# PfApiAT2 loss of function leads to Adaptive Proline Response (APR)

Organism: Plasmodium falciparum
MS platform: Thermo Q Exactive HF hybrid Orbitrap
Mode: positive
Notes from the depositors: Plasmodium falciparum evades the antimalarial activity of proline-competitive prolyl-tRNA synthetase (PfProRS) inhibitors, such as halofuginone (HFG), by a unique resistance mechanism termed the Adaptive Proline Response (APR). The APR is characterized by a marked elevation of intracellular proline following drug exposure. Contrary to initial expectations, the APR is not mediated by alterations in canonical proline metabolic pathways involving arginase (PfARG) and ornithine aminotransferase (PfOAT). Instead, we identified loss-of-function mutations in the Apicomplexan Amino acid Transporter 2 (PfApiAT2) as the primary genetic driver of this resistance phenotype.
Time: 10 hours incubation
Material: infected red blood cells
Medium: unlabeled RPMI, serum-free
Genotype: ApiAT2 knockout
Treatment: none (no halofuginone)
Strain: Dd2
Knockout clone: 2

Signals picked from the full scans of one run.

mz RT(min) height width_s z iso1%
73.084 9.54 2.2e6 1 - -
90.111 9.54 6.8e5 6 - -
215.088 9.54 3.4e5 13 - -
145.133 9.54 2.7e5 5 - -
148.116 9.55 3.0e6 4 1 3
190.138 9.55 2.8e5 4 - -
331.147 9.55 2.0e6 5 1 14
84.081 9.55 2.0e6 2 - -
110.071 9.55 1.8e6 5 - -
169.094 9.55 1.8e6 4 1 7
255.145 9.55 1.3e6 4 1 15
129.102 9.55 1.3e6 3 1 7
191.076 9.55 5.2e5 5 - -
231.065 9.55 3.4e5 4 - -
291.155 9.55 2.9e5 5 - -
204.134 9.56 4.1e5 3 - -
186.230 9.56 3.7e5 6 - -
385.191 9.57 7.0e5 8 - -
124.087 9.57 7.2e5 4 - -
347.121 9.57 5.7e5 5 - -
159.030 9.57 5.6e5 139 - -
246.181 9.58 2.4e6 4 1 13
406.169 9.59 3.3e5 7 - -
102.128 9.59 2.0e6 2 - -
73.084 9.59 1.3e6 2 - -
251.054 9.61 5.6e5 5 - -
235.080 9.62 2.2e6 5 1 9
163.133 9.62 1.9e6 46 - -
124.087 9.62 8.5e5 2 1 9
186.213 9.62 4.7e5 15 - -
118.086 9.62 3.2e6 6 - -
102.128 9.62 2.2e6 2 - -
125.986 9.62 2.2e6 2 - -
319.072 9.62 4.5e5 18 - -
102.128 9.65 2.1e6 1 - -
203.150 9.65 3.0e5 5 - -
186.230 9.66 3.8e5 2 - -
102.128 9.67 2.3e6 2 - -
163.133 9.67 1.8e6 6 - -
203.139 9.67 5.9e5 5 1 11
118.086 9.67 3.1e6 9 - -
156.077 9.67 2.8e6 5 - -
123.055 9.69 2.4e6 2 - -
125.986 9.69 1.7e6 7 - -
298.150 9.69 5.2e5 4 1 13
102.128 9.70 2.1e6 1 - -
146.165 9.70 2.0e6 5 - -
141.066 9.70 4.4e5 6 - -
186.213 9.71 4.6e5 7 - -
214.100 9.72 4.5e5 57 - -
144.102 9.72 1.6e6 2 - -
124.087 9.72 8.5e5 15 - -
104.107 9.72 7.3e5 2 - -
102.128 9.72 2.2e6 3 - -
186.214 9.74 5.0e5 10 - -
272.106 9.74 2.9e5 4 1 16
234.144 9.74 3.4e5 5 - -
144.102 9.75 2.5e6 3 1 7
123.056 9.75 2.4e6 7 - -
186.230 9.75 4.7e5 7 - -
176.128 9.75 3.9e5 4 1 13
118.086 9.79 2.5e6 1 - -
142.026 9.80 6.9e5 5 - -
186.230 9.80 4.8e5 7 - -
118.086 9.81 2.3e6 4 - -
125.986 9.83 1.7e6 2 - -
146.165 9.84 2.2e6 9 - -
123.056 9.84 1.7e6 17 - -
89.107 9.84 7.2e5 10 - -
83.060 9.84 4.3e5 63 - -
174.160 9.84 1.8e6 4 - -
161.128 9.85 6.1e5 5 1 9
102.128 9.87 2.2e6 3 1 10
125.986 9.87 1.7e6 4 1 4
141.958 9.87 4.2e5 70 - -
187.218 9.87 2.7e5 6 - -
266.109 9.88 7.8e5 4 - -
142.026 9.88 6.9e5 25 - -
123.069 9.88 2.8e5 5 - -
186.214 9.88 4.7e5 10 - -
146.043 9.88 3.6e5 5 - -
204.134 9.88 3.3e5 4 - -
125.986 9.89 1.6e6 2 - -
145.051 9.89 4.7e5 4 - -
107.070 9.89 3.6e5 29 - -
251.629 9.90 5.9e5 4 2 23
174.160 9.90 3.0e6 5 - -
186.213 9.91 4.8e5 7 - -
262.139 9.92 1.6e6 7 - -
125.986 9.92 1.4e6 2 - -
219.134 9.92 5.2e5 4 - -
186.230 9.92 4.7e5 21 - -
175.163 9.92 2.8e5 7 - -
376.255 9.92 3.3e5 6 1 26
118.086 9.92 1.9e6 2 - -
163.133 9.93 1.9e6 45 - -
75.100 9.93 1.1e6 1 - -
72.081 9.94 1.7e6 8 - -
114.092 9.94 3.7e5 114 - -
146.980 9.94 2.8e5 59 - -
